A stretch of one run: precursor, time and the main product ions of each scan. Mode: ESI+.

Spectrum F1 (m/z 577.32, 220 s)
577.35: 1.000
528.49: 0.177
529.00: 0.082
575.23: 0.082
499.16: 0.081
536.52: 0.081
206.94: 0.077
356.33: 0.077
500.17: 0.072
162.10: 0.071
124.99: 0.070
519.51: 0.070
476.76: 0.068
483.98: 0.067
537.02: 0.067
574.32: 0.067
454.71: 0.065
441.03: 0.064
443.14: 0.064
559.36: 0.064
182.11: 0.062
220.14: 0.062
288.92: 0.062
419.21: 0.062
152.98: 0.061
497.42: 0.061
538.72: 0.060
132.97: 0.057
185.15: 0.057
442.86: 0.057
480.85: 0.057
546.03: 0.057
209.12: 0.055
473.97: 0.055
479.82: 0.055
545.51: 0.055

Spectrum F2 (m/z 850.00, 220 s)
437.19: 1.000
438.20: 0.472
808.01: 0.385
850.02: 0.091
439.21: 0.085
364.87: 0.064
447.22: 0.063
524.45: 0.062
809.01: 0.062
348.88: 0.057
454.16: 0.057
294.35: 0.054
670.71: 0.053
321.69: 0.052
718.72: 0.050
817.36: 0.050
511.88: 0.048
755.64: 0.048
152.87: 0.047
500.99: 0.047
545.90: 0.047
808.97: 0.047
743.91: 0.046
422.23: 0.045
602.70: 0.045
741.09: 0.044
753.73: 0.044
774.51: 0.044
401.34: 0.042
433.23: 0.041
436.99: 0.041

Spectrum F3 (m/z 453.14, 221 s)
453.17: 1.000
89.34: 0.054
317.05: 0.054
421.82: 0.053
340.92: 0.051
186.13: 0.049
303.03: 0.048
390.16: 0.045
270.21: 0.044
298.87: 0.041
354.40: 0.041
442.44: 0.040
446.86: 0.039
165.13: 0.038
136.97: 0.037
116.51: 0.035
125.15: 0.035
453.07: 0.035
171.70: 0.034
348.92: 0.034
147.10: 0.034
384.34: 0.034
448.84: 0.033

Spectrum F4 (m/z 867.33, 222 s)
453.17: 1.000
454.17: 0.348
455.17: 0.116
437.19: 0.049
456.17: 0.045

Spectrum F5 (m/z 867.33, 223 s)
453.17: 1.000
454.17: 0.413
437.20: 0.140
455.17: 0.107
456.17: 0.069

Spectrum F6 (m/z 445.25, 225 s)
445.28: 1.000
392.17: 0.075
291.97: 0.073
119.09: 0.070
276.14: 0.069
297.19: 0.064
219.09: 0.059
341.26: 0.058
400.16: 0.058
250.94: 0.057
354.04: 0.057
326.62: 0.056
357.89: 0.056
267.40: 0.055
282.65: 0.054
345.16: 0.054
399.89: 0.054
230.96: 0.052
311.20: 0.052
217.15: 0.051
228.12: 0.051
379.86: 0.051
328.91: 0.049
362.88: 0.049
377.53: 0.049
287.15: 0.048
431.21: 0.048
284.09: 0.047
367.51: 0.045
379.04: 0.045
445.22: 0.045
240.92: 0.044
267.08: 0.044
250.02: 0.043
259.24: 0.043
279.04: 0.043

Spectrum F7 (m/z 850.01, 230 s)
437.19: 1.000
438.19: 0.438
808.00: 0.421
850.05: 0.378
439.20: 0.160
606.76: 0.094
510.77: 0.083
283.98: 0.081
809.01: 0.079
766.18: 0.076
319.08: 0.073
633.77: 0.073
696.07: 0.073
755.42: 0.073
658.73: 0.071
730.85: 0.071
416.54: 0.070
440.86: 0.070
694.99: 0.070
763.18: 0.070
226.97: 0.068
460.72: 0.068
608.70: 0.068
152.94: 0.067
356.85: 0.067
714.36: 0.067
266.94: 0.065
745.74: 0.065
787.11: 0.065
848.44: 0.065
590.80: 0.063
188.97: 0.062
669.19: 0.062
751.73: 0.062
769.03: 0.062
847.99: 0.062

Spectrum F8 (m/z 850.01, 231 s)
437.19: 1.000
438.20: 0.476
808.00: 0.326
850.04: 0.180
165.14: 0.090
456.76: 0.083
439.18: 0.080
476.15: 0.080
676.22: 0.077
226.96: 0.075
353.01: 0.075
693.99: 0.074
380.38: 0.072
437.14: 0.070
338.02: 0.069
218.12: 0.067
408.82: 0.064
440.98: 0.064
789.34: 0.064
207.10: 0.062
710.74: 0.062
384.39: 0.061
446.89: 0.061
539.24: 0.061
700.73: 0.061
846.03: 0.061
434.57: 0.059
454.17: 0.059
455.31: 0.059
523.97: 0.059
529.00: 0.059
615.22: 0.057
775.99: 0.057
439.21: 0.056
675.98: 0.054
440.22: 0.052

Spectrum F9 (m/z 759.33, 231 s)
437.19: 1.000
438.20: 0.825
713.95: 0.112
154.16: 0.087
565.12: 0.082
574.78: 0.082
667.15: 0.076
463.80: 0.073
303.12: 0.071
693.99: 0.071
670.90: 0.070
377.72: 0.068
650.71: 0.068
171.01: 0.066
339.16: 0.065
392.86: 0.065
437.01: 0.065
442.13: 0.063
462.83: 0.063
69.85: 0.062
341.17: 0.062
656.76: 0.062
293.98: 0.060
487.02: 0.060
581.95: 0.060
660.68: 0.060
674.10: 0.058
136.98: 0.057
141.35: 0.057
453.17: 0.057
518.78: 0.057
590.95: 0.057
345.17: 0.055
439.20: 0.049

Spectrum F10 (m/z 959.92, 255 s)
959.97: 1.000
767.64: 0.069
838.73: 0.067
734.31: 0.063
825.17: 0.056
536.85: 0.055
746.77: 0.052
304.58: 0.050
472.78: 0.049
480.86: 0.049
663.20: 0.048
798.68: 0.048
679.62: 0.047
769.63: 0.047
792.73: 0.047
766.13: 0.046
810.69: 0.045
876.64: 0.045
897.94: 0.045
806.10: 0.044
881.78: 0.044
763.91: 0.043
874.74: 0.043
415.88: 0.042
873.80: 0.042
601.95: 0.039
766.88: 0.039
437.20: 0.038
863.81: 0.038
876.11: 0.038
734.79: 0.037
752.82: 0.037
812.61: 0.037
957.98: 0.037

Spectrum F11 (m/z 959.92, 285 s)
959.96: 1.000
957.98: 0.088
733.71: 0.082
383.85: 0.078
361.18: 0.074
850.76: 0.073
870.82: 0.073
326.85: 0.071
642.71: 0.068
830.08: 0.068
910.13: 0.068
857.18: 0.067
927.04: 0.067
874.18: 0.065
815.34: 0.064
755.58: 0.061
772.57: 0.059
478.80: 0.058
639.06: 0.058
943.47: 0.058
690.61: 0.056
719.22: 0.056
569.75: 0.055
624.76: 0.055
753.75: 0.055
819.32: 0.055
673.06: 0.053
905.88: 0.053

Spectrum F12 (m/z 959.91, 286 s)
959.96: 1.000
957.98: 0.096
863.14: 0.083
788.67: 0.081
830.87: 0.081
631.70: 0.074
810.68: 0.072
481.38: 0.071
960.11: 0.071
431.90: 0.069
746.12: 0.068
107.97: 0.066
139.08: 0.065
694.69: 0.065
779.16: 0.063
215.08: 0.062
453.19: 0.062
685.21: 0.062
814.64: 0.062
774.10: 0.060
543.09: 0.059
831.16: 0.056
872.82: 0.056
898.66: 0.056
750.67: 0.054
783.77: 0.054
790.66: 0.053
960.18: 0.048

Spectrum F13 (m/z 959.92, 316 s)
959.96: 1.000
958.00: 0.091
765.09: 0.062
555.74: 0.059
783.34: 0.059
481.82: 0.055
814.16: 0.054
572.85: 0.053
245.96: 0.052
467.86: 0.052
855.64: 0.051
148.00: 0.050
713.98: 0.050
892.16: 0.050
912.58: 0.049
844.68: 0.048
923.98: 0.046
288.93: 0.045
721.27: 0.045
822.72: 0.044
682.99: 0.043
843.12: 0.043
735.78: 0.041
877.18: 0.041
890.64: 0.041
135.00: 0.040
472.06: 0.040
792.87: 0.040

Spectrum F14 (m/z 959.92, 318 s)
959.96: 1.000
958.01: 0.115
960.11: 0.079
678.73: 0.070
423.48: 0.061
811.44: 0.061
718.79: 0.060
844.56: 0.060
949.97: 0.060
400.17: 0.056
544.79: 0.055
851.13: 0.055
882.18: 0.054
897.76: 0.054
460.51: 0.051
652.77: 0.051
720.69: 0.050
762.85: 0.050
893.65: 0.050
561.90: 0.046
336.31: 0.045
513.78: 0.045
910.91: 0.045
953.68: 0.045
896.74: 0.043
902.77: 0.043
921.36: 0.043
383.25: 0.042
638.85: 0.042
803.67: 0.042
923.63: 0.042
959.86: 0.035

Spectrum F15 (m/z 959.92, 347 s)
959.96: 1.000
957.99: 0.110
138.06: 0.054
804.15: 0.048
957.48: 0.047
897.20: 0.046
235.12: 0.045
437.23: 0.044
901.69: 0.043
652.28: 0.041
738.48: 0.041
640.85: 0.040
695.19: 0.040
136.06: 0.039
203.25: 0.038
208.71: 0.037
830.02: 0.036
849.97: 0.036
656.72: 0.035
822.73: 0.035
552.82: 0.034
959.83: 0.034
644.79: 0.033
788.13: 0.033
869.74: 0.033
884.71: 0.033
894.99: 0.033
951.54: 0.033
273.08: 0.033
826.65: 0.033

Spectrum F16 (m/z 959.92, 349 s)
959.97: 1.000
957.97: 0.102
419.26: 0.052
321.65: 0.052
793.16: 0.047
845.72: 0.047
622.90: 0.045
871.23: 0.045
944.03: 0.044
888.79: 0.043
862.63: 0.042
184.10: 0.041
348.20: 0.041
684.68: 0.040
837.83: 0.040
876.15: 0.040
874.19: 0.039
758.23: 0.038
846.66: 0.038
855.29: 0.037
607.68: 0.036
880.24: 0.036
619.21: 0.035
780.68: 0.035
895.64: 0.035
545.96: 0.034
576.82: 0.034
957.48: 0.033
419.90: 0.032
771.31: 0.032
842.61: 0.032
850.19: 0.032
686.77: 0.031
827.16: 0.030
861.24: 0.030
885.62: 0.030

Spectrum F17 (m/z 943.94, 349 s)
943.99: 1.000
714.16: 0.104
631.26: 0.086
255.12: 0.080
626.80: 0.068
767.33: 0.064
787.65: 0.064
831.40: 0.064
800.21: 0.061
451.44: 0.057
795.76: 0.057
498.50: 0.055
806.78: 0.055

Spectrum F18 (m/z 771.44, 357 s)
771.48: 1.000
513.70: 0.054
618.73: 0.051
648.29: 0.051
658.75: 0.051
194.99: 0.047
662.95: 0.047
732.18: 0.047
751.33: 0.047
635.75: 0.046
691.98: 0.046
769.12: 0.046
284.43: 0.045
597.78: 0.045
186.09: 0.044
566.88: 0.044
570.01: 0.044
717.91: 0.044
768.53: 0.044
771.59: 0.044
519.14: 0.043
716.76: 0.043
767.52: 0.043
496.96: 0.042
270.98: 0.041
311.93: 0.041
645.69: 0.040
381.28: 0.039
385.11: 0.039
423.27: 0.039
644.77: 0.039
558.97: 0.038
583.04: 0.038
331.16: 0.037
649.66: 0.037
707.84: 0.037

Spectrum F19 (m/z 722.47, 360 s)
236.14: 1.000
297.18: 1.000
606.21: 0.853
408.83: 0.787
247.20: 0.771
491.28: 0.738
594.79: 0.721
628.25: 0.721
694.39: 0.721
136.05: 0.705
572.81: 0.688
600.77: 0.672
439.24: 0.656
545.10: 0.656
616.39: 0.656
676.76: 0.656
335.12: 0.639
366.98: 0.639
513.73: 0.639
685.42: 0.623
496.84: 0.590
631.48: 0.590
641.34: 0.590
422.21: 0.574
722.50: 0.524

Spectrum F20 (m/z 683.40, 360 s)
683.43: 1.000
585.27: 0.060
278.89: 0.057
603.83: 0.057
136.98: 0.056
548.26: 0.053
294.95: 0.051
598.33: 0.047
360.89: 0.046
531.78: 0.046
606.29: 0.045
679.49: 0.045
171.07: 0.044
243.11: 0.044
628.72: 0.044
562.82: 0.043
609.81: 0.043
639.98: 0.043
545.82: 0.042
642.23: 0.042
643.07: 0.042
680.38: 0.042
605.77: 0.041
367.83: 0.040
558.29: 0.040
624.82: 0.040
654.95: 0.040
121.10: 0.039
606.12: 0.039
154.02: 0.038
250.94: 0.038
279.02: 0.038
348.28: 0.038
554.80: 0.038
609.22: 0.038
290.14: 0.037

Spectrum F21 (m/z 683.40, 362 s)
683.43: 1.000
641.98: 0.038
359.20: 0.032
568.78: 0.031
391.21: 0.029
226.95: 0.028
408.26: 0.028
462.35: 0.028
542.78: 0.028
594.80: 0.028
365.22: 0.027
605.01: 0.027
341.11: 0.026
563.72: 0.025
628.81: 0.024
109.06: 0.023
257.14: 0.023
277.06: 0.023
337.21: 0.023
406.21: 0.023
472.72: 0.023
506.78: 0.023
520.23: 0.023
593.79: 0.023
597.93: 0.023
158.97: 0.022
215.08: 0.022
366.91: 0.022
370.82: 0.022
683.18: 0.022
264.93: 0.021
457.77: 0.021
464.50: 0.021
602.71: 0.021
645.72: 0.021
271.15: 0.021

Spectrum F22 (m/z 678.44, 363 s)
678.48: 1.000
270.91: 0.629
53.51: 0.526
287.14: 0.516
159.14: 0.505
284.14: 0.505
453.86: 0.495
420.83: 0.474
547.83: 0.474
459.15: 0.454
164.93: 0.443
215.09: 0.443
301.02: 0.443
661.54: 0.443
412.83: 0.433
397.06: 0.423
678.53: 0.423
249.14: 0.412
565.77: 0.412
597.98: 0.412
678.40: 0.412
248.21: 0.402
419.41: 0.402
572.15: 0.402
346.84: 0.392
533.34: 0.392
630.95: 0.381
340.30: 0.371
362.88: 0.371
402.85: 0.371
566.66: 0.371
575.37: 0.361

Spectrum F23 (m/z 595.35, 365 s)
595.38: 1.000
509.28: 0.094
238.11: 0.070
214.12: 0.065
231.05: 0.060
256.90: 0.060
388.87: 0.059
586.75: 0.059
425.26: 0.058
479.14: 0.058
539.80: 0.057
101.03: 0.054
498.81: 0.054
509.25: 0.054
514.86: 0.054
232.09: 0.053
301.14: 0.050
331.17: 0.049
273.15: 0.048
469.79: 0.048
550.76: 0.048
569.52: 0.048
347.16: 0.046
424.84: 0.046
449.39: 0.046
537.28: 0.046
340.88: 0.045
429.89: 0.045
469.23: 0.045
419.17: 0.044
533.83: 0.044
552.02: 0.044

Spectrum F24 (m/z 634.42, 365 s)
634.45: 1.000
467.16: 0.970
419.19: 0.911
247.21: 0.851
148.09: 0.806
222.11: 0.776
504.00: 0.746
214.91: 0.716
520.81: 0.716
617.43: 0.702
476.76: 0.672
528.06: 0.672
393.89: 0.657
617.32: 0.657
552.78: 0.627
589.25: 0.612
424.30: 0.597
478.80: 0.597
634.21: 0.597
268.97: 0.582
618.43: 0.582
521.87: 0.567
597.07: 0.567
269.95: 0.552
450.25: 0.537
567.31: 0.537
495.31: 0.522
569.78: 0.522

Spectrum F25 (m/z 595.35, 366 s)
595.38: 1.000
509.27: 0.101
363.98: 0.057
456.78: 0.057
325.43: 0.055
593.13: 0.048
552.50: 0.047
301.13: 0.045
442.84: 0.044
149.06: 0.043
452.85: 0.043
68.23: 0.042
156.07: 0.041
530.25: 0.041
595.23: 0.041
202.10: 0.040
300.91: 0.039
514.89: 0.039
413.78: 0.039
515.75: 0.039
312.80: 0.038
548.81: 0.038
139.12: 0.037
304.13: 0.036
482.91: 0.036
282.79: 0.035
404.50: 0.035
199.10: 0.031
302.14: 0.031

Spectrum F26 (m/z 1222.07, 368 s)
301.14: 1.000
302.14: 0.133
303.15: 0.115
260.12: 0.073
1132.37: 0.070
319.16: 0.069
976.48: 0.066
169.98: 0.063
303.21: 0.063
1034.08: 0.063
910.59: 0.060
106.49: 0.059
1003.59: 0.059
742.68: 0.056
751.18: 0.056
936.49: 0.055
151.03: 0.053
1034.86: 0.052
299.16: 0.049
838.66: 0.049
944.00: 0.042

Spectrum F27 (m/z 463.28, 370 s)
463.30: 1.000
442.20: 0.103
337.16: 0.093
443.37: 0.079
350.91: 0.077
408.68: 0.076
206.99: 0.073
188.05: 0.072
342.75: 0.072
441.06: 0.070
425.23: 0.067
457.27: 0.066
311.54: 0.065
419.19: 0.065
400.99: 0.063
171.13: 0.062
351.92: 0.062
249.18: 0.060
398.88: 0.060
461.29: 0.060
195.01: 0.059
330.89: 0.059
269.15: 0.056
423.20: 0.056
463.37: 0.056
111.04: 0.055
386.84: 0.055
400.34: 0.055
200.82: 0.053
346.97: 0.052
109.10: 0.051
379.17: 0.051
418.20: 0.051
278.94: 0.049
376.92: 0.049
388.87: 0.049

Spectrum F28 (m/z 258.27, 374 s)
258.28: 1.000
256.30: 0.166
197.98: 0.104
178.99: 0.100
180.99: 0.099
256.26: 0.083
200.92: 0.081
214.92: 0.081
245.60: 0.078
258.11: 0.076
187.08: 0.073
216.93: 0.073
148.46: 0.072
234.97: 0.070
254.99: 0.070
252.95: 0.066
170.95: 0.065
215.09: 0.065
180.00: 0.063
218.94: 0.063
209.12: 0.061
258.07: 0.061
140.92: 0.059
86.78: 0.057
97.96: 0.057
163.11: 0.057
179.96: 0.055
115.60: 0.053
118.92: 0.053
179.10: 0.053
180.02: 0.053
127.15: 0.052
170.02: 0.052
194.92: 0.052
131.09: 0.051
235.94: 0.050

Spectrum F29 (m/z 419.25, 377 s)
419.28: 1.000
419.18: 0.159
243.08: 0.073
351.90: 0.056
361.12: 0.056
320.18: 0.055
386.02: 0.052
171.06: 0.049
340.86: 0.046
319.50: 0.045
150.03: 0.044
164.56: 0.044
337.12: 0.044
326.91: 0.042
339.05: 0.042
215.63: 0.040
200.11: 0.039
305.15: 0.039
386.38: 0.039
417.26: 0.038
98.03: 0.037
220.96: 0.037
287.98: 0.037
345.39: 0.037
356.94: 0.037
359.18: 0.037
318.85: 0.036
321.21: 0.036
384.32: 0.036

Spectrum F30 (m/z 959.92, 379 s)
959.97: 1.000
957.97: 0.109
882.26: 0.064
857.26: 0.063
809.16: 0.062
725.37: 0.059
668.73: 0.057
675.74: 0.054
509.67: 0.052
825.00: 0.052
816.22: 0.048
605.26: 0.046
707.57: 0.046
123.35: 0.045
360.88: 0.045
668.19: 0.045
676.87: 0.044
744.19: 0.044
756.63: 0.043
800.67: 0.043
831.18: 0.043
512.80: 0.042
830.17: 0.042
844.17: 0.042
884.19: 0.042
957.63: 0.042
111.51: 0.040
576.75: 0.040
687.72: 0.040
865.96: 0.040
920.23: 0.040
487.34: 0.039
823.28: 0.039
863.68: 0.039
941.50: 0.039
958.04: 0.038

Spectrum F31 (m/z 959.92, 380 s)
959.97: 1.000
301.13: 0.071
754.81: 0.061
886.35: 0.057
699.19: 0.056
846.09: 0.056
893.14: 0.056
912.63: 0.056
940.88: 0.056
894.26: 0.055
907.82: 0.053
158.06: 0.052
539.03: 0.052
880.48: 0.052
887.48: 0.052
857.71: 0.051
877.33: 0.051
958.01: 0.051
273.14: 0.050
847.13: 0.050
878.81: 0.050
935.31: 0.050
97.58: 0.049
200.98: 0.049
228.00: 0.048
709.21: 0.048
728.85: 0.048
859.66: 0.048
723.22: 0.046
873.61: 0.046
764.95: 0.045
526.20: 0.044
703.77: 0.044
844.00: 0.044
589.76: 0.043
601.76: 0.043

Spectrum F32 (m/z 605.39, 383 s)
605.43: 1.000
491.89: 0.108
472.67: 0.099
457.77: 0.089
485.78: 0.089
537.34: 0.089
493.77: 0.086
528.82: 0.084
209.08: 0.082
494.85: 0.082
382.87: 0.079
452.93: 0.079
605.52: 0.079
278.20: 0.077
263.12: 0.075
369.02: 0.075
454.99: 0.075
520.77: 0.075
220.18: 0.074
576.61: 0.074
479.79: 0.072
546.42: 0.072
350.84: 0.070
488.84: 0.070
491.28: 0.070
523.26: 0.070
588.76: 0.070
353.28: 0.068
331.23: 0.067
490.81: 0.067
556.74: 0.067
589.54: 0.067
509.15: 0.065
510.29: 0.065
523.81: 0.065
524.28: 0.065

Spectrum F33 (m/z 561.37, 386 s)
561.39: 1.000
529.00: 0.193
458.85: 0.133
446.88: 0.111
528.50: 0.109
352.86: 0.104
428.83: 0.102
509.98: 0.102
354.88: 0.100
464.15: 0.098
135.05: 0.096
519.50: 0.096
438.85: 0.094
133.09: 0.092
467.83: 0.090
475.80: 0.090
552.54: 0.090
401.01: 0.086
421.20: 0.086
507.51: 0.086
541.44: 0.086
220.95: 0.084
529.51: 0.084
483.10: 0.082
523.26: 0.082
355.92: 0.080
156.95: 0.078
171.63: 0.078
292.90: 0.076
394.88: 0.076
470.06: 0.076
498.51: 0.076
522.80: 0.076
497.02: 0.074
288.92: 0.068

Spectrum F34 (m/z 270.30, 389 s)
270.32: 1.000
268.30: 0.053
229.97: 0.047
60.20: 0.046
155.18: 0.045
112.88: 0.043
245.48: 0.043
264.92: 0.040
156.93: 0.038
227.60: 0.037
137.07: 0.036
226.96: 0.036
101.01: 0.035
102.72: 0.035
245.14: 0.035
248.94: 0.035
180.95: 0.034
205.13: 0.032
228.89: 0.032
247.06: 0.032
109.70: 0.031
210.15: 0.031
136.08: 0.030
162.45: 0.030
243.86: 0.030
178.93: 0.030
230.74: 0.030
127.15: 0.029
158.96: 0.029
217.06: 0.029

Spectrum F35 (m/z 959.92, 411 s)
959.96: 1.000
958.00: 0.085
226.97: 0.080
817.19: 0.079
651.78: 0.070
249.16: 0.067
760.60: 0.060
736.89: 0.058
910.83: 0.056
158.02: 0.055
843.64: 0.055
898.65: 0.054
906.82: 0.054
527.34: 0.052
899.69: 0.052
917.05: 0.052
769.42: 0.050
875.59: 0.050
613.33: 0.049
884.04: 0.047
925.19: 0.047
617.74: 0.046
904.28: 0.046
960.09: 0.041

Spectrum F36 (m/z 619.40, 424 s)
619.44: 1.000
582.50: 0.101
575.85: 0.085
351.97: 0.079
513.94: 0.076
576.28: 0.076
512.98: 0.075
381.01: 0.070
288.93: 0.068
576.83: 0.068
282.99: 0.065
484.38: 0.065
534.83: 0.065
535.13: 0.065
220.93: 0.064
278.22: 0.064
284.04: 0.064
344.22: 0.064
419.90: 0.064
432.86: 0.064
482.87: 0.064
159.08: 0.062
280.91: 0.061
602.45: 0.061
111.97: 0.059
446.75: 0.059
370.91: 0.057
619.28: 0.057
155.03: 0.056
244.13: 0.056
224.90: 0.054
293.12: 0.054
612.13: 0.054
226.95: 0.050

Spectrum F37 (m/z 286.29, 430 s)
286.31: 1.000
284.33: 0.103
284.29: 0.045
220.93: 0.044
254.13: 0.037
51.46: 0.037
266.14: 0.036
267.94: 0.034
129.37: 0.034
214.49: 0.032
126.83: 0.032
263.91: 0.031
90.37: 0.031
207.88: 0.031
156.12: 0.030
92.56: 0.029
128.95: 0.029
234.54: 0.029
247.98: 0.029
173.04: 0.028
214.90: 0.028
222.90: 0.028
225.10: 0.028
149.07: 0.027
243.98: 0.027
229.40: 0.026
217.96: 0.025
123.87: 0.024
250.95: 0.024
284.60: 0.024
268.29: 0.023
221.94: 0.023
272.80: 0.023
179.81: 0.022
192.83: 0.022
239.76: 0.022

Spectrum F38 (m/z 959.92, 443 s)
959.97: 1.000
195.42: 0.066
233.11: 0.066
761.02: 0.066
881.69: 0.066
418.88: 0.065
346.84: 0.063
790.66: 0.063
818.19: 0.060
913.05: 0.060
791.91: 0.059
136.05: 0.058
153.21: 0.058
875.87: 0.058
349.22: 0.057
430.90: 0.057
862.22: 0.057
727.62: 0.054
934.73: 0.054
957.96: 0.054
371.15: 0.053
264.12: 0.052
304.88: 0.052
850.61: 0.052
865.69: 0.052
741.91: 0.050
893.78: 0.050
960.10: 0.050
554.88: 0.049
643.21: 0.049
675.67: 0.049
748.70: 0.049
857.28: 0.049
824.61: 0.048
846.73: 0.048
880.01: 0.048

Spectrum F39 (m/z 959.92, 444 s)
959.97: 1.000
723.70: 0.097
957.99: 0.082
226.96: 0.078
870.45: 0.078
841.23: 0.074
646.73: 0.067
864.23: 0.065
903.65: 0.062
960.29: 0.062
667.21: 0.060
818.43: 0.060
911.58: 0.056
702.74: 0.054
842.72: 0.054
903.83: 0.054
790.73: 0.052
944.38: 0.052
957.36: 0.052
222.19: 0.051
251.16: 0.051
416.86: 0.051
740.39: 0.048
772.64: 0.048
828.75: 0.048
960.17: 0.048

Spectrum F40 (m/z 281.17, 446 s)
281.19: 1.000
279.10: 0.154
281.13: 0.094
279.19: 0.078
135.05: 0.077
279.16: 0.077
133.09: 0.072
221.15: 0.055
281.28: 0.053
278.21: 0.049
221.12: 0.047
239.12: 0.046
267.95: 0.045
140.38: 0.045
208.46: 0.043
198.51: 0.042
48.68: 0.040
240.61: 0.040
267.68: 0.040
232.58: 0.040
243.26: 0.040
116.02: 0.039
134.99: 0.039
141.10: 0.039
232.93: 0.039
278.88: 0.039
271.09: 0.038
150.05: 0.037
181.09: 0.037
101.96: 0.037
183.58: 0.037
184.58: 0.037
263.23: 0.037
69.41: 0.036
150.02: 0.036
184.89: 0.036

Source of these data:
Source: Cyanobacteria
Mass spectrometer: maXis
Study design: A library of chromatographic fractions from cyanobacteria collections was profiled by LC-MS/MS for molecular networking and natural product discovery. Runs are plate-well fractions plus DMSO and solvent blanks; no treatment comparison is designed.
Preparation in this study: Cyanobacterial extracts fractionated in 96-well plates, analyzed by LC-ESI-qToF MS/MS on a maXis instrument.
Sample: method: LC-ESI-qToF MS/MS, maXis
Project: Cyanobacteria
